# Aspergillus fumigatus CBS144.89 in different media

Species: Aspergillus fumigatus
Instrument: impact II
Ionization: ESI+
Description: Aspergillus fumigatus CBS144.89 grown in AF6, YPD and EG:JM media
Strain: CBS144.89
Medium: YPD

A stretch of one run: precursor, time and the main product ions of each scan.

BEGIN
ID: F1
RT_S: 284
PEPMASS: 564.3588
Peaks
  133.080 → 100
  134.084 → 8
  175.091 → 8
  177.107 → 73
  178.111 → 8
  213.120 → 6
  221.133 → 15
  229.151 → 6
  230.134 → 7
  252.131 → 7
  263.137 → 6
  279.139 → 11
  293.158 → 23
  323.195 → 5
  335.159 → 6
  392.227 → 9
  408.187 → 5
  516.245 → 7
  547.333 → 5
  561.254 → 5
  562.248 → 5
  562.283 → 5
END

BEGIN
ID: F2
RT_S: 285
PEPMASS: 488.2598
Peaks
  136.070 → 20
  162.086 → 65
  178.081 → 86
  183.144 → 49
  196.092 → 18
  211.140 → 57
  212.124 → 29
  214.103 → 23
  224.088 → 24
  225.156 → 98
  229.151 → 24
  232.114 → 100
  253.152 → 48
  281.184 → 16
  292.116 → 17
  309.179 → 67
  313.173 → 18
  329.148 → 20
  337.174 → 33
  371.159 → 36
  407.160 → 28
  452.239 → 31
END

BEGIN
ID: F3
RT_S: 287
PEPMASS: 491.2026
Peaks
  136.070 → 20
  160.071 → 5
  162.086 → 5
  166.081 → 7
  178.081 → 100
  179.085 → 11
  208.093 → 8
  227.172 → 10
  230.135 → 5
  232.114 → 5
  251.136 → 10
  263.135 → 7
  279.133 → 6
  280.116 → 11
  281.147 → 7
  299.158 → 5
  312.122 → 5
  325.153 → 6
  329.148 → 10
  371.159 → 17
  407.159 → 14
  488.240 → 5
END

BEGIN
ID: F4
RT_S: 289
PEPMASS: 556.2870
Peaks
  185.160 → 40
  212.124 → 35
  213.083 → 36
  213.119 → 80
  215.135 → 43
  227.171 → 100
  229.151 → 74
  230.135 → 70
  245.183 → 36
  248.145 → 44
  255.167 → 40
  263.136 → 39
  279.132 → 83
  280.116 → 36
  281.148 → 47
  291.168 → 77
  309.142 → 41
  311.159 → 56
  313.117 → 42
  345.154 → 40
  553.286 → 49
  554.257 → 49
END

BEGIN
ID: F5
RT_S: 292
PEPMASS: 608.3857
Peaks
  133.080 → 100
  134.084 → 8
  156.072 → 9
  175.091 → 11
  177.107 → 84
  183.144 → 12
  197.124 → 12
  211.140 → 15
  213.119 → 38
  221.134 → 16
  229.151 → 9
  230.135 → 9
  245.183 → 16
  251.100 → 11
  253.151 → 12
  263.136 → 13
  269.156 → 8
  279.132 → 8
  296.195 → 21
  342.238 → 15
  605.284 → 13
  606.272 → 12
END

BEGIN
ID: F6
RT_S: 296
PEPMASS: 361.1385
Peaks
  116.065 → 11
  120.076 → 31
  138.049 → 13
  156.060 → 16
  180.097 → 40
  184.056 → 14
  184.093 → 10
  194.113 → 18
  202.066 → 21
  212.102 → 17
  217.129 → 100
  218.132 → 17
  228.098 → 11
  232.108 → 11
  256.094 → 52
  257.098 → 12
  258.109 → 17
  263.136 → 22
  284.089 → 48
  298.105 → 10
  308.091 → 15
  326.100 → 11
END

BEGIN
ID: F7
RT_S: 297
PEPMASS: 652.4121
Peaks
  133.080 → 100
  134.084 → 8
  175.092 → 13
  177.107 → 84
  178.111 → 9
  213.119 → 15
  217.129 → 24
  221.134 → 18
  229.151 → 28
  245.125 → 34
  246.129 → 8
  263.136 → 18
  279.132 → 11
  280.116 → 9
  287.193 → 9
  313.153 → 11
  341.150 → 8
  343.163 → 14
  360.190 → 17
  361.175 → 9
  649.310 → 8
  650.304 → 8
END

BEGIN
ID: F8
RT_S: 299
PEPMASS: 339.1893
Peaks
  148.107 → 7
  161.102 → 33
  163.118 → 9
  175.117 → 14
  178.081 → 7
  179.113 → 9
  180.096 → 8
  183.144 → 100
  184.147 → 10
  194.113 → 17
  207.108 → 84
  208.111 → 9
  209.124 → 8
  221.124 → 22
  231.182 → 20
  245.182 → 7
  275.173 → 30
  277.189 → 13
  293.183 → 18
  321.179 → 12
  337.154 → 8
  339.190 → 55
END

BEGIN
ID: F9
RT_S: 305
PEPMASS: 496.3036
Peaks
  133.080 → 89
  177.107 → 100
  195.118 → 77
  199.092 → 50
  231.072 → 44
  239.145 → 84
  243.119 → 91
  283.172 → 65
  287.146 → 90
  303.132 → 31
  327.199 → 54
  331.173 → 62
  371.226 → 50
  375.200 → 32
  434.228 → 34
  479.277 → 67
  479.779 → 33
  493.230 → 49
  493.264 → 61
  494.157 → 31
  494.198 → 60
  494.253 → 74
END

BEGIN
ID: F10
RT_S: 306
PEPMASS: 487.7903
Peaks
  227.135 → 21
  229.151 → 34
  255.167 → 24
  263.136 → 18
  269.158 → 16
  279.132 → 32
  292.115 → 23
  309.141 → 19
  310.126 → 45
  313.173 → 40
  341.169 → 28
  410.227 → 48
  440.238 → 20
  450.176 → 20
  468.187 → 100
  469.190 → 29
  472.264 → 21
  484.211 → 26
  484.243 → 21
  485.201 → 21
  485.237 → 28
  486.227 → 43
END

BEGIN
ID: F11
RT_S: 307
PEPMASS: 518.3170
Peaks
  133.080 → 82
  177.107 → 100
  195.118 → 64
  199.092 → 45
  221.133 → 27
  228.124 → 26
  239.145 → 81
  243.119 → 82
  250.138 → 34
  272.152 → 26
  283.172 → 70
  287.146 → 81
  327.199 → 60
  331.173 → 58
  371.226 → 55
  375.200 → 34
  415.253 → 28
  438.223 → 46
  501.291 → 66
  501.793 → 34
  515.251 → 48
  516.242 → 32
END

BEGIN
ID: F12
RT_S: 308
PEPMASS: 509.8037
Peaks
  133.080 → 23
  177.107 → 29
  195.118 → 20
  231.167 → 100
  232.170 → 16
  239.145 → 20
  243.119 → 20
  258.131 → 22
  263.136 → 16
  276.142 → 60
  283.172 → 17
  287.146 → 19
  327.199 → 17
  363.164 → 24
  386.264 → 23
  410.264 → 19
  428.217 → 20
  506.250 → 28
  507.251 → 24
  507.280 → 37
  508.234 → 22
  508.268 → 26
END

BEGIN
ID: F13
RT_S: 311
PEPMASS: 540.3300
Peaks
  133.080 → 88
  175.091 → 23
  177.107 → 100
  195.118 → 62
  199.092 → 45
  221.134 → 32
  239.145 → 77
  243.119 → 68
  250.138 → 26
  272.152 → 27
  283.172 → 75
  287.146 → 72
  327.199 → 58
  331.173 → 55
  371.226 → 51
  375.201 → 32
  415.253 → 32
  420.249 → 33
  444.249 → 24
  519.255 → 29
  523.304 → 58
  523.806 → 32
END

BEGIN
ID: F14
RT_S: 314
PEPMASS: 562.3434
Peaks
  133.080 → 76
  175.091 → 19
  177.107 → 100
  195.118 → 55
  199.092 → 36
  219.119 → 17
  221.134 → 29
  239.145 → 74
  243.119 → 55
  250.138 → 21
  272.151 → 19
  283.173 → 65
  287.146 → 67
  327.199 → 51
  331.173 → 50
  371.226 → 46
  375.200 → 37
  415.253 → 34
  419.227 → 23
  545.318 → 45
  545.820 → 21
  559.278 → 16
END

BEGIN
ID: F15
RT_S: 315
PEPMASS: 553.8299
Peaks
  133.080 → 22
  177.107 → 29
  195.118 → 13
  213.119 → 14
  230.135 → 16
  239.145 → 17
  243.119 → 14
  283.172 → 18
  287.146 → 14
  323.194 → 29
  331.173 → 14
  371.218 → 38
  389.226 → 18
  402.175 → 18
  515.260 → 33
  533.271 → 100
  534.274 → 30
  550.277 → 17
  551.277 → 24
  551.303 → 25
  552.256 → 17
  552.288 → 16
END

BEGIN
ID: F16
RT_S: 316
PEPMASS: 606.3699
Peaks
  133.080 → 80
  175.092 → 18
  177.107 → 100
  195.118 → 42
  199.092 → 24
  221.134 → 33
  239.145 → 62
  243.119 → 41
  272.151 → 21
  283.172 → 64
  287.146 → 56
  327.200 → 54
  331.174 → 51
  371.226 → 38
  375.201 → 38
  415.253 → 28
  419.227 → 25
  459.281 → 18
  589.344 → 36
  589.846 → 20
  603.301 → 21
  604.295 → 23
END

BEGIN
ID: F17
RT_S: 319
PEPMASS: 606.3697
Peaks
  133.080 → 72
  175.091 → 18
  177.107 → 100
  195.118 → 39
  199.092 → 25
  221.134 → 33
  239.145 → 66
  243.119 → 46
  250.137 → 22
  272.151 → 21
  283.172 → 67
  287.146 → 56
  294.165 → 18
  327.199 → 53
  331.173 → 46
  371.226 → 44
  375.200 → 36
  415.253 → 36
  419.227 → 22
  459.279 → 21
  589.344 → 38
  589.845 → 24
END

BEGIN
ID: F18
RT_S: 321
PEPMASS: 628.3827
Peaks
  133.080 → 75
  175.091 → 17
  177.107 → 100
  195.118 → 35
  199.092 → 25
  221.134 → 34
  239.145 → 64
  243.119 → 40
  250.138 → 19
  265.162 → 18
  272.151 → 20
  283.172 → 66
  287.146 → 48
  327.199 → 53
  331.173 → 47
  371.226 → 44
  375.200 → 31
  415.253 → 35
  419.227 → 24
  459.280 → 24
  611.357 → 35
  611.859 → 19
END

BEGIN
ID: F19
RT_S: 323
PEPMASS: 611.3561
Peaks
  133.080 → 80
  177.107 → 100
  195.118 → 27
  199.093 → 17
  213.119 → 23
  219.119 → 15
  221.134 → 23
  239.145 → 41
  243.120 → 28
  283.172 → 37
  287.146 → 33
  327.199 → 35
  331.172 → 31
  371.225 → 32
  375.200 → 23
  415.252 → 20
  419.227 → 16
  592.253 → 17
  607.305 → 17
  608.283 → 45
  608.323 → 42
  609.283 → 46
END

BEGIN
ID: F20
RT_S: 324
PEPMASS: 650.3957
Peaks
  133.080 → 77
  177.107 → 100
  195.118 → 29
  199.092 → 18
  219.118 → 15
  221.134 → 35
  239.145 → 57
  243.119 → 31
  250.137 → 14
  265.162 → 16
  283.172 → 62
  287.146 → 45
  327.199 → 52
  331.173 → 38
  371.226 → 41
  375.200 → 34
  415.253 → 34
  419.227 → 25
  459.280 → 25
  463.254 → 16
  503.307 → 15
  633.371 → 20
END

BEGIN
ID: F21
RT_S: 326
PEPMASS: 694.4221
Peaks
  133.080 → 70
  175.091 → 18
  177.107 → 100
  195.118 → 24
  199.092 → 20
  219.118 → 17
  221.134 → 38
  239.145 → 47
  243.119 → 28
  265.162 → 19
  272.151 → 19
  283.172 → 55
  287.146 → 37
  294.165 → 18
  327.199 → 50
  331.173 → 36
  371.226 → 36
  375.200 → 31
  415.253 → 26
  419.227 → 25
  459.280 → 21
  677.397 → 21
END

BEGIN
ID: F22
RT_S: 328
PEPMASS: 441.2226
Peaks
  120.075 → 16
  134.091 → 5
  144.075 → 5
  162.086 → 100
  163.089 → 11
  174.107 → 6
  198.087 → 8
  210.108 → 3
  228.098 → 3
  233.161 → 3
  246.109 → 5
  264.120 → 14
  265.124 → 2
  275.173 → 5
  279.168 → 12
  280.171 → 2
  311.173 → 3
  321.179 → 15
  322.182 → 3
  357.179 → 16
  358.183 → 4
END

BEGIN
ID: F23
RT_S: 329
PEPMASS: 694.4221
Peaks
  133.080 → 73
  175.091 → 17
  177.107 → 100
  195.118 → 23
  199.092 → 16
  219.119 → 14
  221.134 → 40
  239.145 → 41
  243.119 → 25
  265.161 → 20
  283.172 → 59
  287.146 → 34
  327.200 → 51
  331.173 → 33
  371.227 → 43
  375.200 → 29
  415.253 → 31
  419.227 → 26
  459.280 → 26
  463.253 → 17
  503.307 → 17
  677.398 → 16
END

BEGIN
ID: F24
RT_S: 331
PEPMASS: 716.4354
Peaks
  133.080 → 70
  175.091 → 18
  177.107 → 100
  195.118 → 20
  219.118 → 19
  221.134 → 40
  239.145 → 43
  243.119 → 23
  265.161 → 19
  283.172 → 49
  287.146 → 32
  309.188 → 15
  327.199 → 45
  331.173 → 30
  371.226 → 43
  375.200 → 31
  415.253 → 31
  419.227 → 21
  459.280 → 24
  463.254 → 19
  503.306 → 16
  714.333 → 14
END

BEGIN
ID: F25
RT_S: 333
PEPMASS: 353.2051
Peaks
  164.066 → 24
  177.061 → 27
  177.134 → 23
  194.113 → 31
  201.062 → 55
  219.073 → 24
  221.124 → 29
  239.136 → 29
  245.197 → 26
  247.140 → 23
  259.141 → 21
  263.136 → 29
  289.152 → 26
  289.189 → 30
  291.132 → 100
  291.204 → 25
  307.199 → 26
  315.132 → 27
  323.158 → 40
  333.143 → 21
  335.195 → 42
  351.154 → 52
END

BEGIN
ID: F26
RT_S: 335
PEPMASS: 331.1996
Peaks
  120.075 → 5
  132.075 → 4
  188.139 → 75
  189.142 → 10
  234.145 → 100
  235.148 → 16
END

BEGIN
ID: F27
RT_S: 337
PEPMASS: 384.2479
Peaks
  128.101 → 23
  140.065 → 19
  154.153 → 18
  178.118 → 29
  182.091 → 24
  209.102 → 23
  222.119 → 67
  224.124 → 20
  227.171 → 49
  228.098 → 22
  241.187 → 100
  248.173 → 29
  250.140 → 18
  255.109 → 72
  262.188 → 37
  294.178 → 19
  304.199 → 50
  308.195 → 27
  322.210 → 76
  323.173 → 27
  340.221 → 52
  368.217 → 19
END

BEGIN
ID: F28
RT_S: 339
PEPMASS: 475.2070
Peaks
  120.075 → 24
  162.086 → 89
  166.081 → 31
  180.097 → 31
  208.092 → 31
  212.088 → 24
  216.082 → 31
  257.182 → 31
  264.119 → 28
  309.084 → 100
  309.154 → 25
  310.088 → 24
  327.096 → 25
  327.132 → 29
  355.163 → 26
  369.179 → 72
  391.164 → 26
  429.225 → 23
  431.159 → 24
  471.213 → 26
  472.213 → 32
  472.243 → 37
END

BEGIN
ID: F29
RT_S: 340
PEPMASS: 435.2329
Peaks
  184.092 → 24
  194.112 → 25
  200.087 → 36
  201.119 → 47
  202.102 → 33
  230.135 → 64
  263.135 → 20
  265.116 → 27
  271.163 → 30
  273.179 → 26
  279.132 → 81
  281.146 → 23
  283.127 → 30
  297.142 → 56
  299.157 → 24
  327.153 → 28
  345.164 → 100
  346.167 → 48
  351.190 → 20
  358.154 → 32
  417.222 → 26
  433.198 → 21
END

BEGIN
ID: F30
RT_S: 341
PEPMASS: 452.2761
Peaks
  176.102 → 6
  179.077 → 5
  180.097 → 5
  193.129 → 4
  194.113 → 9
  230.135 → 8
  237.083 → 8
  279.131 → 4
  291.168 → 4
  293.184 → 4
  297.142 → 4
  320.195 → 16
  333.143 → 5
  339.189 → 9
  353.207 → 7
  365.243 → 5
  406.270 → 6
  424.207 → 7
  449.227 → 6
  450.223 → 8
  450.259 → 12
  452.276 → 100
END
